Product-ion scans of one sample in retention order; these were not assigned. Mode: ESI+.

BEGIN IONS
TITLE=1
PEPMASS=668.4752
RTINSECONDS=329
139.0134 3
144.0760 4
157.0804 3
169.0791 3
184.0556 7
189.0909 3
236.1337 13
237.1407 4
319.2146 3
347.1443 3
355.2077 3
363.2056 3
383.2321 3
388.2263 16
389.2633 3
406.2396 38
407.2410 7
480.3586 4
498.3782 18
499.3839 9
507.3657 5
549.3934 3
555.3845 3
562.4016 3
571.3629 5
572.3638 3
573.3699 3
578.4092 7
579.3907 6
622.0344 10
633.3814 3
650.4640 8
651.4664 3
665.4001 4
666.4683 6
668.4742 100
END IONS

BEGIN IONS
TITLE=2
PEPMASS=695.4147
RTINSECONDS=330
184.0526 2
227.1162 1
236.1337 3
251.1147 1
273.1697 1
313.1667 1
331.1781 26
332.1804 4
333.1879 1
347.1725 2
369.1959 1
387.2074 12
388.2116 3
403.2018 1
404.2065 1
444.2521 2
456.3683 2
462.2630 4
467.3087 1
474.3762 11
507.3587 1
539.3913 1
559.3226 6
560.3289 2
561.3314 1
573.3315 1
605.3909 1
607.4119 2
608.4255 1
622.0278 1
635.3550 1
682.5000 2
692.4317 1
693.4012 18
693.4753 4
695.4144 100
END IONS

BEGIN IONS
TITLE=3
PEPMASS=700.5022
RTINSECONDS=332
144.0795 4
155.0863 1
236.1340 13
273.1701 1
321.1711 1
331.1828 1
332.1783 2
333.1888 2
335.2022 2
351.2079 1
353.2217 5
375.2415 1
387.2031 1
389.2167 2
409.2510 3
444.2530 5
445.2552 1
456.3624 7
457.3719 2
462.2653 15
463.2730 5
464.2740 1
474.3733 29
475.3782 8
476.3867 2
561.3282 2
609.4007 2
610.4018 5
611.3965 1
615.3846 2
682.4910 8
683.4986 2
696.4159 2
697.4214 31
698.4305 12
700.5031 100
END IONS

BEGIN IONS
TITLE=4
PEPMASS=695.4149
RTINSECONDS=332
184.0533 1
236.1338 1
313.1650 1
321.1736 1
331.1786 8
332.1814 1
333.1619 1
347.1745 2
387.2065 6
388.2083 2
403.2010 1
462.2610 1
474.3725 2
513.3555 1
543.3248 1
559.3245 6
560.3268 2
561.3308 1
573.3387 2
574.3481 1
609.3235 1
609.3948 6
610.4000 2
611.4005 1
635.3575 1
637.3860 1
692.3935 1
692.4591 1
693.3986 9
695.4150 100
END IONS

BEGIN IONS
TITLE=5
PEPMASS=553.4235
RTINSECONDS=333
81.0404 8
95.0578 11
97.0377 17
105.0436 10
107.0590 9
121.0768 12
129.0456 9
131.0624 11
133.0781 14
135.0939 13
143.0633 13
145.0789 12
147.0951 23
157.0806 15
159.0956 20
161.1121 12
165.1073 12
171.0971 26
173.1126 22
185.1135 21
187.1285 9
197.1143 11
199.1304 13
213.1473 17
227.1637 17
241.1809 10
249.2064 12
277.2035 65
278.2068 13
327.2224 15
341.2390 14
369.2712 11
370.2772 15
371.2841 13
535.4124 8
553.4230 100
END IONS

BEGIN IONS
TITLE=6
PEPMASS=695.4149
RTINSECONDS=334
109.0749 1
145.0794 1
173.1008 1
177.1069 1
184.0569 1
189.0984 1
191.0870 1
259.1899 1
277.2089 1
313.1692 1
331.1792 3
332.1801 1
347.1739 4
348.1844 1
349.2314 1
387.2152 2
403.2006 2
404.2063 2
417.2633 1
423.2313 1
437.2455 1
460.2545 1
462.2572 1
474.3759 2
543.3304 1
559.3203 7
560.3271 2
573.3431 2
595.4462 1
607.4152 1
609.4044 1
622.0284 1
692.3813 1
692.4699 1
693.3956 9
695.4150 100
END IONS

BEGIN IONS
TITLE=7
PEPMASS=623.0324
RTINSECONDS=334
289.9338 5
331.9451 8
351.9513 9
393.9637 19
413.9710 11
415.9670 11
455.9829 15
457.9800 6
475.9892 15
477.9860 30
478.9848 4
540.0047 89
541.0046 9
558.0157 25
621.3788 4
623.0320 100
END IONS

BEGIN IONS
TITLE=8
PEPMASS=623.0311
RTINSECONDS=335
289.9320 5
331.9450 9
351.9507 7
353.9467 4
393.9634 15
413.9697 11
415.9655 10
455.9825 13
457.9776 5
475.9897 19
477.9857 31
535.3594 4
540.0036 80
541.0053 9
558.0146 28
623.0311 100
END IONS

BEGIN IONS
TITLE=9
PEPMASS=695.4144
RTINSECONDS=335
121.0770 1
147.0919 1
173.1022 1
227.1111 2
289.1641 1
291.1884 1
313.1674 3
329.1622 1
331.1796 5
332.1807 1
333.1883 1
347.1773 4
369.2010 2
385.1965 1
387.2077 4
403.2008 3
405.2130 1
432.2556 1
462.2611 1
474.3763 2
559.3226 6
573.3329 3
574.3432 1
605.4055 2
607.4211 2
609.3821 2
610.3960 1
622.0237 2
623.3523 1
649.3734 1
675.3953 1
682.4836 3
692.3905 2
692.4783 2
693.3974 29
695.4156 100
END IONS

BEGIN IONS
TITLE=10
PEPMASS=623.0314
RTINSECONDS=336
289.9302 8
291.9275 5
331.9443 12
351.9505 8
373.9562 4
393.9620 16
395.9623 4
413.9698 12
415.9669 12
455.9838 15
457.9764 5
475.9897 19
477.9849 32
540.0040 81
541.0077 8
558.0136 27
623.0317 100
END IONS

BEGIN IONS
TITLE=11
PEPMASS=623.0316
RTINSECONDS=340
289.9315 6
331.9446 8
351.9516 6
353.9469 4
393.9638 14
413.9705 12
415.9664 12
455.9828 14
457.9775 6
475.9889 17
477.9878 29
540.0033 82
541.0024 10
558.0164 26
559.0162 4
623.0322 100
END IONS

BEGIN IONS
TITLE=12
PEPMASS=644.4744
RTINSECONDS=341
144.0798 3
162.0916 1
236.1346 15
237.1374 2
388.2256 8
389.2304 2
406.2375 18
407.2420 4
408.2416 1
456.3645 6
457.3666 2
474.3752 35
475.3788 11
476.3832 2
626.4639 7
627.4677 3
628.4690 1
644.4740 100
END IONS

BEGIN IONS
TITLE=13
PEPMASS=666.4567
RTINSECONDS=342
211.0766 2
323.1357 3
391.2765 2
563.3912 8
564.3916 4
567.3652 1
579.3859 100
580.3893 37
581.3932 6
607.3810 6
608.3868 2
622.0261 1
622.4673 6
623.4638 3
663.4639 1
666.4562 34
END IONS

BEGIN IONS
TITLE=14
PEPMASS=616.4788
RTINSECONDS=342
125.9657 3
144.0798 4
145.0822 2
236.1329 20
267.1027 2
289.9366 2
291.9236 3
309.9424 2
331.9460 3
351.9506 5
352.9362 3
360.2279 7
378.2397 21
379.2380 3
381.0569 2
393.9651 11
395.9601 4
411.9656 2
413.9661 4
415.9626 8
455.9865 8
456.3674 7
457.3654 4
457.9820 2
474.3743 40
475.3806 13
475.9897 10
476.3850 3
477.9833 12
519.3637 3
540.0068 28
558.0126 17
595.3657 3
613.3701 28
614.3756 21
616.4788 100
END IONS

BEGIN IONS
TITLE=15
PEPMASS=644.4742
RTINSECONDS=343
81.0411 1
107.0555 1
109.0754 1
125.0710 1
144.0811 4
162.0901 2
163.0939 1
173.1128 1
189.0908 1
200.1117 1
227.1111 1
236.1344 23
237.1387 2
277.2038 1
335.2147 1
388.2256 9
389.2297 2
406.2366 23
407.2414 5
408.2414 1
456.3679 8
457.3759 1
474.3753 43
475.3772 14
476.3784 2
483.3672 2
484.3617 2
545.3784 1
561.3688 1
626.4650 8
627.4651 4
628.4690 1
641.4089 1
642.3627 1
642.4804 1
644.4738 100
END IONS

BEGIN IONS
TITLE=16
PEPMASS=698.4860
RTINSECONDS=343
144.0791 2
162.0934 1
184.0575 1
200.1094 1
236.1355 12
237.1374 1
273.1677 1
277.2065 1
331.1774 1
333.1941 1
351.2429 1
377.3147 1
387.2076 1
389.2221 1
391.2332 1
442.2413 4
443.2458 2
456.3632 5
457.3663 1
460.2501 18
461.2523 6
462.2607 2
474.3764 36
475.3773 9
476.3842 1
483.3681 1
561.3337 1
585.4065 1
622.0164 1
656.4974 1
682.4943 2
683.4921 1
695.4126 10
696.4203 4
696.5055 1
698.4855 100
END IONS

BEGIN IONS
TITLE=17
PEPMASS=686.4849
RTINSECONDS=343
121.0425 1
144.0807 3
145.0792 2
147.0950 2
162.0914 3
209.1110 1
236.1345 15
237.1380 3
355.2153 33
356.2207 5
373.2264 4
375.2481 1
377.1948 1
404.2528 6
405.2657 2
420.2519 3
421.2646 2
448.2488 14
449.2523 2
456.3650 8
457.3655 2
474.3767 40
475.3802 8
517.3963 2
591.4402 5
609.4430 1
622.0245 2
642.4963 11
643.4960 5
644.4976 3
658.4923 12
659.4932 6
660.4947 1
683.4262 4
684.4393 5
686.4856 100
END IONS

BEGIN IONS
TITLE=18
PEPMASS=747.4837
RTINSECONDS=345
81.0408 4
95.0579 6
107.0588 4
109.0753 9
123.0929 5
133.0777 4
135.0943 4
147.0947 4
149.1108 8
151.0903 6
154.9898 3
155.0846 4
161.1115 3
179.1231 4
195.1205 6
259.1923 5
263.2242 11
269.1614 5
277.2042 23
278.2084 6
295.2151 3
337.2643 9
351.2452 9
491.3702 65
492.3727 22
493.3758 3
531.4022 100
532.4052 34
533.4103 9
613.4194 4
613.4826 44
614.4872 19
615.4890 6
629.4797 4
631.4935 22
632.4965 10
END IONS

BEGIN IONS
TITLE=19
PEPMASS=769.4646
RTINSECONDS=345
273.1728 2
335.2099 2
439.2147 2
457.2227 2
460.3580 2
471.2110 2
513.3515 8
514.3668 2
531.4133 2
553.3827 6
554.3875 2
611.3314 2
635.4638 6
636.4609 2
650.4481 7
651.4578 8
652.4597 5
653.4745 17
654.4803 10
668.4632 5
669.4645 10
670.4760 5
671.4863 100
672.4901 48
673.4983 9
730.5587 3
731.5591 2
736.5760 3
748.4374 2
749.4340 5
751.4526 6
752.4539 3
754.5800 2
766.4399 4
767.4407 7
769.4637 39
END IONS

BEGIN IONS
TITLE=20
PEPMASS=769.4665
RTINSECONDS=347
120.9414 3
439.2149 3
457.2292 3
460.3630 3
513.3509 5
553.3860 13
554.3932 4
611.3334 6
617.4547 3
635.4636 12
636.4679 7
650.4453 14
651.3636 7
651.4554 10
652.3663 4
652.4625 5
653.4775 29
654.4789 16
655.4817 3
668.4602 7
669.4698 13
670.4749 7
671.4880 100
672.4893 54
673.4947 10
730.5591 6
733.4510 6
734.4500 3
748.4291 6
749.4389 5
750.5942 7
751.4506 11
752.4556 7
766.4455 4
767.4440 8
769.4635 43
END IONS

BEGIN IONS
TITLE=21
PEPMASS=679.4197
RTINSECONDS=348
97.0738 1
99.0556 1
149.0740 1
183.0983 1
184.0543 1
291.1830 1
315.1803 2
331.1787 18
332.1847 3
349.2257 1
371.2099 1
385.1836 1
387.2084 7
388.2119 3
389.2186 1
400.2643 1
405.2135 1
416.2592 2
431.2551 1
491.3709 1
498.3727 1
543.3290 2
544.3297 2
557.3428 1
577.4152 1
578.4125 1
589.3975 2
591.3925 1
593.4012 5
594.4057 1
622.0305 1
662.4973 1
676.4064 1
676.4680 1
677.4049 3
679.4194 100
END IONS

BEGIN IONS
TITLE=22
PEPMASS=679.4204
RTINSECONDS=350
109.0746 1
111.0569 1
171.0859 1
184.0549 4
187.0425 1
219.1215 1
236.1330 1
281.1100 1
313.1693 1
315.1781 1
329.1643 1
330.2845 1
331.1758 2
331.2350 1
337.2913 1
366.2256 1
371.2188 1
372.2424 1
387.2025 2
388.2087 1
416.2598 1
491.3728 1
498.3693 2
543.3281 7
544.3276 3
557.3438 1
577.4261 1
581.4602 1
591.3903 4
592.3878 1
622.0186 2
676.3962 2
676.4613 1
677.4016 7
679.4198 100
END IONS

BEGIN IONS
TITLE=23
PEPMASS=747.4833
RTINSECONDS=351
109.0756 11
123.0918 4
135.0939 5
147.0953 4
149.1102 4
154.9892 7
155.0845 7
161.1128 4
173.0982 5
229.1272 10
259.1919 5
261.2089 5
263.2251 6
277.2034 21
279.2188 5
337.2632 10
351.2423 8
353.2622 5
489.3552 6
491.3688 100
492.3726 32
493.3742 5
507.3644 6
529.3864 5
531.4018 19
532.4059 9
547.3976 4
605.3618 5
611.4634 8
612.4685 6
613.4821 31
614.4858 12
615.4913 4
629.4800 9
631.4920 13
647.4867 4
END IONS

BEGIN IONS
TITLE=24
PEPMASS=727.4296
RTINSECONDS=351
125.0732 1
185.0237 1
187.0386 1
227.0362 1
243.1984 1
261.2087 1
275.1868 1
277.2035 2
293.1981 2
327.0946 1
349.2332 1
351.2447 1
367.2380 1
371.0888 1
389.0996 3
474.3789 1
491.3680 1
565.3630 2
566.3770 1
583.3795 3
609.4558 1
611.4715 1
613.4805 1
625.3937 1
627.4611 3
628.4772 2
629.4907 1
630.4803 1
631.4905 1
665.4243 6
666.4283 3
667.4128 2
709.4283 1
724.5123 1
725.4234 1
727.4266 100
END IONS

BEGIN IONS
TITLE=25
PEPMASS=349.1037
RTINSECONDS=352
81.0025 8
84.9995 15
97.0017 4
99.0163 9
100.0209 4
103.0129 8
109.0031 13
127.0151 100
129.0199 3
145.0263 6
169.0317 4
187.0419 15
188.0447 3
229.0521 4
247.0720 2
271.0691 3
END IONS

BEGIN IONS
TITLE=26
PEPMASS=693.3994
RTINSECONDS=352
95.0591 6
98.9571 7
133.0792 8
184.0603 9
199.1314 8
211.1304 6
213.1477 7
227.1098 9
257.1763 8
261.2091 8
293.1963 9
331.1753 7
377.3134 7
459.2316 9
465.2881 21
466.2959 8
507.3975 8
521.4258 11
522.4327 7
539.4425 18
540.4490 10
557.3075 13
559.3418 8
589.4102 6
593.4547 8
595.4158 7
595.4725 91
596.4738 31
597.4590 14
598.4437 9
598.5058 7
605.4026 41
606.4143 10
622.0355 8
691.3852 15
693.3992 100
END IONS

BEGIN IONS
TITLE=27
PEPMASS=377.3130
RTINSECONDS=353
81.0415 3
83.0563 2
93.0415 5
95.0578 2
107.0589 7
109.0752 2
121.0762 5
123.0923 2
129.0454 2
135.0937 4
142.0553 8
143.0618 3
145.0794 2
149.1106 11
155.0640 3
157.0800 100
158.0838 12
159.0959 56
160.0995 6
163.1283 2
171.0975 8
173.1122 3
183.0972 3
185.1143 3
195.0983 2
197.1156 6
199.1294 2
209.1145 2
211.1313 4
223.1333 2
225.1476 2
237.1495 4
251.1654 6
252.1725 4
253.1803 5
377.3128 69
END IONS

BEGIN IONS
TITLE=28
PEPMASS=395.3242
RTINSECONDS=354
69.0390 48
81.0403 20
83.0567 32
95.0569 24
105.0447 17
109.0751 22
121.0766 16
129.0462 17
133.0787 16
143.0624 19
145.0795 27
155.0638 19
157.0802 70
159.0960 45
169.0816 35
171.0967 27
183.0973 47
185.1125 25
187.1294 17
195.0983 40
197.1147 42
199.1302 51
209.1163 40
211.1316 100
213.1480 23
223.1310 34
225.1475 32
235.1330 23
237.1499 23
249.1487 35
250.1545 22
251.1648 71
253.1802 31
293.2133 17
375.2976 23
377.3100 26
END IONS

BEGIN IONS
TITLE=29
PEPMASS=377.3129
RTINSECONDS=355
69.0374 3
81.0424 4
107.0580 6
108.0646 3
121.0758 6
129.0455 4
142.0555 5
144.0709 3
149.1127 6
155.0622 3
157.0802 100
158.0839 11
159.0960 58
160.0982 9
161.1103 3
171.0975 7
181.0829 3
182.0903 5
183.0991 5
185.1143 9
195.0979 5
197.1190 3
199.1316 3
209.1134 5
211.1295 4
223.1315 6
225.1490 4
235.1341 6
236.1365 6
249.1548 8
250.1556 8
251.1636 13
252.1698 3
345.2509 3
375.2970 5
377.3118 40
END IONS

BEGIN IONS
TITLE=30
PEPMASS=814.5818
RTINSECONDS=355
81.0408 4
109.0742 4
184.0540 69
449.2914 6
474.3727 10
481.2889 25
482.2929 13
595.4736 4
611.4641 5
613.4848 7
627.4587 4
711.5195 16
712.5244 6
724.5327 4
725.4959 7
726.5149 4
727.5148 95
728.5188 43
729.5205 11
730.5175 5
737.5042 12
738.5071 5
755.5076 19
756.5162 15
766.5777 4
775.5923 7
796.5601 8
797.5760 4
798.5996 5
810.6066 4
811.4694 4
811.5059 4
811.5938 7
812.4752 6
812.5767 7
814.5829 100
END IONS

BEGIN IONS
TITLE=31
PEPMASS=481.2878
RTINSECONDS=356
355.2161 46
356.2198 12
357.2219 2
373.2262 3
463.2803 1
479.2722 1
481.2886 100
END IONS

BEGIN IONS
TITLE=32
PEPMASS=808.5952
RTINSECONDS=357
184.0550 6
236.1347 2
277.2022 2
353.2230 2
449.2866 2
465.2832 3
481.2881 17
482.2918 2
496.3643 2
498.3734 2
512.3572 2
611.4659 1
652.4739 1
705.5314 15
706.5350 8
707.5381 2
719.5033 6
720.5178 3
721.5252 100
722.5275 45
723.5292 9
724.5325 3
725.5005 4
726.5025 2
727.5197 2
749.5187 14
750.5220 8
751.5284 2
753.4918 1
756.5822 3
757.5825 2
772.5767 5
773.5815 3
805.5761 1
806.5784 7
808.5944 82
END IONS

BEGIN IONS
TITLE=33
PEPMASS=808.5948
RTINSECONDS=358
184.0562 4
236.1318 1
353.2203 3
393.2959 1
449.2841 1
465.2805 2
481.2883 4
482.2917 1
512.3555 2
703.5062 2
705.5280 14
706.5319 6
707.5302 1
709.5007 2
718.4902 1
719.5084 8
720.5107 4
721.5246 100
722.5275 49
723.5290 11
724.5267 2
725.5014 10
726.5029 4
749.5207 15
750.5232 7
751.5253 2
753.4886 2
754.4974 1
772.5739 4
773.5760 2
788.5709 2
806.5809 7
808.5944 75
END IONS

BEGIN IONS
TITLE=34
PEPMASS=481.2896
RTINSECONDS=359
125.0723 1
177.0720 2
277.1367 1
355.2164 53
356.2191 12
357.2192 2
373.2300 3
421.2957 2
479.2659 3
481.2869 100
END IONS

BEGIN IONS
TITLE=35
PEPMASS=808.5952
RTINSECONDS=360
184.0542 7
236.1328 3
277.2047 3
351.2430 3
353.2228 3
465.2825 3
496.3578 2
512.3562 4
704.5181 2
705.5291 14
706.5333 6
709.5062 3
718.4997 2
719.5053 20
720.5106 8
721.5251 100
722.5278 50
723.5283 10
724.5335 3
725.4990 24
726.4980 8
727.5170 2
747.5065 2
749.5210 13
750.5233 8
751.5238 2
753.4936 5
772.5801 5
773.5809 4
788.5702 8
789.5772 4
790.5862 3
794.6081 2
805.5646 3
806.5771 15
808.5938 75
END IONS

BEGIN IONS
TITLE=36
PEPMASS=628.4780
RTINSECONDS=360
144.0800 3
162.0915 1
236.1343 16
237.1376 1
372.2298 5
373.2330 1
390.2415 20
391.2456 4
392.2464 1
456.3637 5
457.3675 2
474.3747 32
475.3785 8
476.3814 1
628.4783 100
END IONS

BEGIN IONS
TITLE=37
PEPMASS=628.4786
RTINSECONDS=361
144.0798 3
162.0916 2
200.1132 1
236.1340 21
237.1373 2
372.2300 7
373.2348 1
390.2412 24
391.2437 5
392.2455 1
456.3647 6
457.3675 2
474.3749 35
475.3785 11
476.3808 2
628.4780 100
END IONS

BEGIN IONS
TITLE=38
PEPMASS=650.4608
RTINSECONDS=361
195.0809 1
307.1398 4
319.2503 2
369.2932 1
391.2756 2
393.2885 1
420.3381 2
547.3922 5
548.4001 2
563.3902 100
564.3945 38
565.3957 5
576.4216 10
577.4249 4
591.3843 3
592.3906 2
650.4606 31
END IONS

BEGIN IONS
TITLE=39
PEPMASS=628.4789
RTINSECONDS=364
83.0561 3
121.0767 2
145.0804 3
149.1117 2
154.9871 3
229.1265 3
236.1344 15
269.1578 4
313.2604 3
355.0615 4
372.2361 4
390.2397 23
391.2430 7
456.3637 6
457.3680 5
467.3711 10
468.3767 5
469.3766 3
474.3756 37
475.3778 8
529.3821 3
531.3844 3
532.3564 4
532.4006 2
533.4256 4
543.0012 2
625.0387 4
625.4083 5
628.4793 100
END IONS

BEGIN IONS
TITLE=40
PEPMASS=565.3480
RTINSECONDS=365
71.0546 6
85.0712 6
95.0585 13
109.0740 34
119.0622 7
123.0941 4
125.1102 6
143.0606 4
154.9888 22
155.0845 21
171.0950 5
173.0965 20
229.1282 17
239.2221 7
309.3131 4
313.2609 12
314.2649 5
359.2191 5
467.3665 100
468.3695 48
469.3785 7
491.3098 4
495.3061 5
549.3675 5
562.3994 5
563.4418 5
END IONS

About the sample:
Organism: Clavulina coralloides
Acquired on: impact HD
Setting: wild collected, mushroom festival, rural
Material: mushroom fruiting body tissue
Extract: methanol
Dataset: Mount Pisgah Mushrooms 2019 Samples
